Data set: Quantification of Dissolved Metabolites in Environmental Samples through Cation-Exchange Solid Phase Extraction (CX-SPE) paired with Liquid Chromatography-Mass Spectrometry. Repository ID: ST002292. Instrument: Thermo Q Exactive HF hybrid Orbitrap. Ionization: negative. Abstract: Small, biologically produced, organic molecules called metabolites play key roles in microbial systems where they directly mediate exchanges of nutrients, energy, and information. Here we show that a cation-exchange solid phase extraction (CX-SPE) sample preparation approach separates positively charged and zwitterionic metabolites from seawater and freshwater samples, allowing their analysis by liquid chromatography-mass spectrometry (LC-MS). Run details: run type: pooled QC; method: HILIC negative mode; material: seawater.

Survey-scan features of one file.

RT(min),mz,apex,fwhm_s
18.74,260.930,3.4e4,47
18.74,297.244,3.3e4,27
18.77,256.927,3.9e4,34
18.77,164.035,3.5e4,62
18.79,163.051,3.7e4,10
18.79,82.960,3.4e4,46
18.79,150.001,3.4e4,30
18.80,212.019,4.4e4,12
18.82,139.006,8.3e4,64
18.87,61.017,1.3e5,5
18.87,119.035,4.6e4,15
18.87,227.228,4.0e4,11
18.87,93.020,3.6e4,38
18.88,377.984,3.9e4,162
18.93,125.899,6.0e4,55
18.95,170.997,5.4e4,39
18.97,112.039,9.1e4,39
18.97,269.116,4.4e4,25
18.97,215.069,3.8e4,87
18.97,234.100,3.8e4,32
18.97,149.083,3.8e4,55
18.97,152.082,3.8e4,27
18.97,212.016,3.4e4,14
18.98,119.048,3.8e4,48
18.98,61.005,3.4e4,10
19.00,114.935,8.1e4,19
19.00,227.234,4.3e4,60
19.02,113.035,2.0e5,109
19.02,117.020,9.9e4,15
19.02,61.027,4.7e4,43
19.02,258.100,3.9e4,14
19.02,227.069,3.8e4,8
19.02,186.067,3.8e4,36
19.02,118.004,3.7e4,56
19.02,107.061,3.6e4,32
19.02,167.046,3.6e4,22
19.02,117.055,3.4e4,12
19.02,178.081,3.4e4,9
19.03,74.961,4.0e4,8
19.05,90.970,1.0e5,188
19.05,339.201,3.5e4,25
19.06,61.036,5.9e4,24
19.06,135.039,5.1e4,26
19.06,66.017,3.6e4,22
19.06,102.063,3.5e4,13
19.08,83.032,4.1e4,46
19.08,160.070,3.8e4,51
19.08,239.141,3.4e4,23
19.10,426.861,3.3e4,8
19.13,144.020,4.0e4,49
19.13,103.029,3.4e4,19
19.15,251.106,3.4e4,18
19.21,170.047,6.5e4,20
19.21,253.085,5.5e4,23
19.21,252.101,3.8e4,22
19.21,145.040,3.8e4,14
19.21,134.865,3.7e4,32
19.21,134.046,3.4e4,20
19.21,163.051,3.4e4,14
19.25,240.089,6.1e4,29
19.25,223.074,4.2e4,101
19.25,124.001,3.7e4,79
19.26,61.002,1.3e5,7
19.26,346.873,3.8e4,7
19.26,337.907,3.8e4,43
19.28,214.081,1.4e5,38
19.30,114.935,7.7e4,5
19.30,237.090,6.4e4,42
19.30,234.100,3.9e4,26
19.30,267.101,3.6e4,19
19.31,188.083,3.6e4,56
19.31,187.073,3.6e4,48
19.31,212.878,3.5e4,70
19.33,61.027,5.3e4,14
19.34,114.935,6.2e4,5
19.34,210.932,3.9e4,48
19.34,194.057,3.5e4,31
19.36,246.898,3.9e4,14
19.36,426.861,3.7e4,22
19.38,227.105,4.6e4,38
19.38,187.098,4.0e4,105
19.38,152.035,3.5e4,8
19.39,188.046,4.1e4,78
19.39,131.061,3.7e4,25
19.39,227.058,3.6e4,51
19.39,182.931,3.6e4,16
19.39,258.100,3.6e4,8
19.39,148.070,3.5e4,37
19.41,260.874,3.4e4,17
19.48,250.037,3.4e4,26
19.49,114.935,8.3e4,7
19.49,212.019,4.6e4,37
19.49,225.004,4.3e4,11
19.49,85.003,3.6e4,17
19.51,61.005,3.4e4,5
19.53,139.006,8.3e4,118
19.59,61.017,1.6e5,5
19.61,139.975,3.4e4,14
19.63,108.056,1.4e5,150
19.64,114.935,7.6e4,9
19.64,61.036,5.8e4,84
19.64,61.027,5.0e4,28
19.64,347.887,4.9e4,6
19.64,257.240,3.4e4,14
19.67,115.076,1.9e5,577
19.67,436.836,6.9e4,8
19.69,416.843,4.7e4,13
19.69,212.017,4.5e4,67
19.72,214.081,1.5e5,46
19.72,256.927,3.8e4,37
19.74,114.935,6.7e4,9
19.76,117.020,7.3e4,15
19.76,218.105,4.9e4,27
19.76,286.891,4.5e4,74
19.76,119.044,4.3e4,14
19.76,190.081,3.8e4,94
19.76,201.089,3.4e4,90
19.76,231.100,3.4e4,13
19.77,205.491,4.1e4,8
19.79,322.887,3.5e4,14
19.79,121.004,3.5e4,8
19.81,61.998,6.4e4,17
19.81,212.132,4.1e4,30
19.81,61.009,3.7e4,16
19.81,152.082,3.5e4,39
19.81,66.017,3.4e4,16
19.82,61.004,5.0e4,23
19.84,256.086,4.8e4,192
19.84,234.933,3.3e4,18
19.86,204.989,1.9e5,16
19.86,190.955,4.1e4,98
19.86,99.044,3.6e4,114
19.87,114.935,8.2e4,5
19.89,109.003,3.8e4,30
19.91,232.925,9.5e4,50
19.91,329.031,4.0e4,8
19.91,144.020,3.7e4,25
19.92,269.116,5.0e4,26
19.92,156.943,4.9e4,91
19.92,158.055,4.6e4,51
19.92,234.100,4.1e4,53
19.92,98.965,3.8e4,42
19.94,124.040,3.6e4,22
19.97,61.001,1.6e5,21
19.97,148.113,3.6e4,46
20.04,98.965,3.5e4,11
20.05,114.935,7.5e4,20
20.05,149.083,3.7e4,25
20.07,61.010,3.7e4,18
20.09,227.237,4.3e4,31
20.09,150.962,3.6e4,136
20.09,227.058,3.5e4,14
20.09,145.983,3.5e4,24
20.10,115.039,1.3e5,317
20.10,118.008,4.7e4,47
20.12,119.048,4.1e4,37
20.14,187.073,3.3e4,9
20.15,160.070,4.1e4,34
20.17,117.020,5.9e4,6
20.17,188.046,3.6e4,35
20.20,214.082,9.6e4,5
20.22,227.105,3.5e4,56
20.23,78.958,6.0e4,132
20.23,258.922,3.6e4,46
20.25,114.935,8.3e4,22
20.27,119.946,3.4e4,71
20.28,61.005,3.9e4,18
20.33,211.277,4.1e4,34
20.33,250.037,3.6e4,14
20.33,297.244,3.3e4,36
20.37,154.959,4.0e4,46
20.38,61.027,5.3e4,25
20.40,142.062,3.4e4,30
20.43,61.017,1.0e5,6
20.47,182.931,3.5e4,19
20.48,192.023,3.4e4,34
20.50,214.081,1.1e5,13
20.52,61.017,1.3e5,5
20.53,186.067,6.2e4,64
20.55,360.889,3.6e4,41
20.55,82.960,3.6e4,90
20.58,347.887,4.1e4,30
20.60,188.083,4.9e4,19
20.60,101.980,3.7e4,10
20.61,139.937,4.9e4,70
20.61,185.118,3.3e4,8
20.68,61.027,5.3e4,12
20.68,222.915,4.8e4,61
20.68,286.891,4.2e4,8
20.70,228.070,4.7e4,54
20.71,146.965,8.4e4,150
20.71,188.046,4.6e4,54
20.71,212.878,3.6e4,33
20.71,298.914,3.3e4,46
20.73,243.100,7.8e4,41
20.73,112.014,4.8e4,51
20.73,227.241,4.6e4,35
20.76,93.034,1.7e5,352
20.76,108.039,1.6e5,62
20.76,162.078,1.0e5,63
20.76,93.045,7.8e4,57
20.76,156.041,7.7e4,16
20.76,239.106,6.4e4,52
20.76,96.019,6.3e4,33
20.76,119.035,6.1e4,67
20.76,174.042,5.6e4,33
20.76,231.089,5.2e4,65
20.76,187.098,4.7e4,66
20.76,259.096,3.6e4,13
20.76,227.069,3.4e4,16
20.78,151.062,1.2e5,88
20.78,84.990,6.9e4,81
20.78,210.932,3.6e4,46
20.79,114.935,8.3e4,13
20.79,123.067,5.2e4,74
20.79,217.085,4.5e4,21
20.79,119.048,4.3e4,15
20.79,174.031,3.6e4,15
20.81,90.970,1.4e5,140
20.83,192.078,5.8e4,53
20.83,125.899,5.7e4,34
20.83,157.012,5.1e4,32
20.83,212.132,4.3e4,79
20.83,149.083,3.4e4,14
20.84,164.046,2.6e5,58
20.84,96.056,2.1e5,119
20.84,84.019,1.8e5,63
20.84,142.040,1.3e5,53
20.84,104.024,1.2e5,54
20.84,158.047,1.1e5,58
20.84,232.084,8.7e4,59
20.84,172.051,8.4e4,57
20.84,94.040,8.0e4,55
20.84,199.074,7.7e4,49
20.84,203.057,7.5e4,19
20.84,178.073,5.7e4,53
20.84,164.057,5.5e4,58
20.84,170.047,5.5e4,54
20.84,224.094,5.1e4,56
20.84,187.074,5.0e4,60
20.84,201.089,4.7e4,58
20.84,124.040,4.6e4,53
20.84,171.031,4.4e4,13
20.84,163.070,3.7e4,42
20.84,258.100,3.7e4,15
20.84,126.066,3.5e4,15
20.86,161.046,2.6e5,93
20.86,133.040,2.4e5,58
20.86,193.073,1.6e5,70
20.86,135.031,1.4e5,61
20.86,154.062,1.3e5,54
20.86,196.063,9.6e4,57
20.86,241.085,7.7e4,56
20.86,176.066,6.5e4,14
20.86,215.094,5.5e4,86
20.86,92.013,4.9e4,91
20.86,61.027,4.8e4,16
20.86,257.116,4.5e4,55
20.86,118.004,4.1e4,26
20.86,377.984,4.1e4,67
20.86,253.085,4.0e4,20
20.88,218.069,7.3e4,49
20.88,93.020,3.5e4,16
20.88,227.094,3.4e4,25
20.91,214.081,1.4e5,58
20.91,180.926,5.0e4,156
20.91,96.032,4.2e4,19
20.91,192.089,3.8e4,20
20.93,119.044,4.5e4,52
20.93,131.061,4.2e4,21
20.94,129.055,9.3e4,385
20.94,131.044,5.1e4,53
20.96,61.017,1.1e5,11
20.96,141.001,9.4e4,205
20.96,208.935,7.9e4,94
20.96,96.987,5.4e4,20
20.96,203.077,3.5e4,18
20.96,83.013,3.4e4,7
20.96,210.932,3.3e4,15
20.97,183.067,1.2e5,57
20.97,244.906,1.0e5,231
20.97,173.035,7.8e4,37
20.97,157.086,6.3e4,80
20.97,246.100,5.8e4,42
20.97,246.898,5.2e4,50
20.97,103.039,4.6e4,75
20.97,223.074,4.3e4,57
20.97,82.048,3.8e4,24
20.97,170.072,3.6e4,7
20.97,184.938,3.5e4,34
20.97,119.946,3.4e4,21
20.99,144.056,2.5e5,168
20.99,146.072,2.2e5,168
20.99,173.083,1.8e5,93
20.99,100.039,1.8e5,142
20.99,178.062,1.7e5,53
20.99,144.975,1.7e5,269
20.99,214.082,1.6e5,39
20.99,179.057,1.6e5,66
20.99,151.051,1.5e5,71
20.99,228.089,1.3e5,57
20.99,225.090,1.3e5,57
20.99,119.061,1.2e5,94
20.99,191.094,1.2e5,93
20.99,204.089,1.1e5,80
20.99,159.031,1.0e5,57
20.99,199.062,9.8e4,58
20.99,230.105,9.0e4,34
20.99,176.057,8.0e4,39
20.99,168.078,7.9e4,51
20.99,237.090,7.7e4,56
20.99,255.101,7.0e4,58
20.99,95.060,6.9e4,57
20.99,188.094,5.8e4,24
20.99,108.032,5.0e4,58
20.99,165.066,4.9e4,17
20.99,61.009,4.6e4,24
20.99,215.069,4.3e4,31
20.99,61.027,3.5e4,8
21.01,146.035,2.4e5,58
21.01,169.052,8.2e4,56
21.01,135.039,6.5e4,42
21.01,230.069,6.2e4,33
21.01,153.066,5.5e4,37
21.01,267.101,4.9e4,51
21.01,99.008,4.9e4,53
21.01,227.058,3.9e4,58
21.01,127.076,3.7e4,21
21.02,61.116,1.7e5,35
21.02,216.089,1.7e5,86
21.02,176.046,1.1e5,53
21.02,158.035,1.0e5,58
21.02,162.030,1.0e5,53
21.02,190.062,8.4e4,42
21.02,207.089,8.1e4,56
21.02,108.045,5.9e4,36
21.02,209.068,5.2e4,19
21.02,365.870,4.7e4,18
21.02,204.078,4.2e4,11
21.02,258.922,4.1e4,21
21.02,179.094,4.0e4,36
21.02,188.083,3.7e4,32
21.02,129.045,3.7e4,17
21.02,211.063,3.5e4,19
21.02,282.112,3.5e4,9
21.02,195.067,3.4e4,45
21.04,152.046,2.7e5,74
21.04,140.046,2.6e5,63
21.04,113.035,2.6e5,63
21.04,116.025,2.5e5,63
21.04,172.063,2.4e5,74
21.04,127.051,2.1e5,74
21.04,138.030,2.0e5,63
21.04,98.035,1.8e5,63
21.04,134.072,1.7e5,93
21.04,160.062,1.6e5,52
21.04,188.058,1.4e5,54
21.04,137.046,1.3e5,53
21.04,161.083,1.2e5,53
21.04,126.030,1.1e5,53
21.04,200.058,1.1e5,57
21.04,174.078,1.1e5,57
21.04,141.030,9.8e4,52
21.04,165.041,9.1e4,113
21.04,182.057,9.0e4,33
21.04,147.056,8.2e4,33
21.04,155.046,7.8e4,53
21.04,115.050,7.7e4,58
21.04,116.034,7.4e4,90
21.04,220.084,7.4e4,71
21.04,99.055,7.3e4,119
21.04,229.085,7.0e4,52
21.04,226.074,6.9e4,57
21.04,218.105,6.1e4,52
21.04,152.082,5.9e4,49
21.04,163.051,5.8e4,50
21.04,180.041,5.8e4,57
21.04,139.062,5.6e4,65
21.04,192.089,4.8e4,31
21.04,142.062,4.6e4,35
21.04,126.066,4.4e4,33
21.04,134.055,4.3e4,57
21.06,84.044,5.8e4,50
21.06,172.970,4.9e4,32
21.06,221.068,4.1e4,32
21.07,226.054,2.4e5,742
21.07,112.051,5.5e4,52
21.07,155.946,5.0e4,101
21.09,139.051,1.9e5,70
21.09,108.056,1.7e5,75
21.09,101.035,1.1e5,60
21.09,164.065,7.7e4,57
21.09,194.057,5.5e4,50
21.09,286.891,4.3e4,40
21.09,146.047,4.1e4,51
21.09,169.062,3.6e4,9
21.11,370.864,8.5e4,65
21.11,204.913,8.1e4,207
21.11,61.027,5.4e4,13
21.11,207.053,3.7e4,51
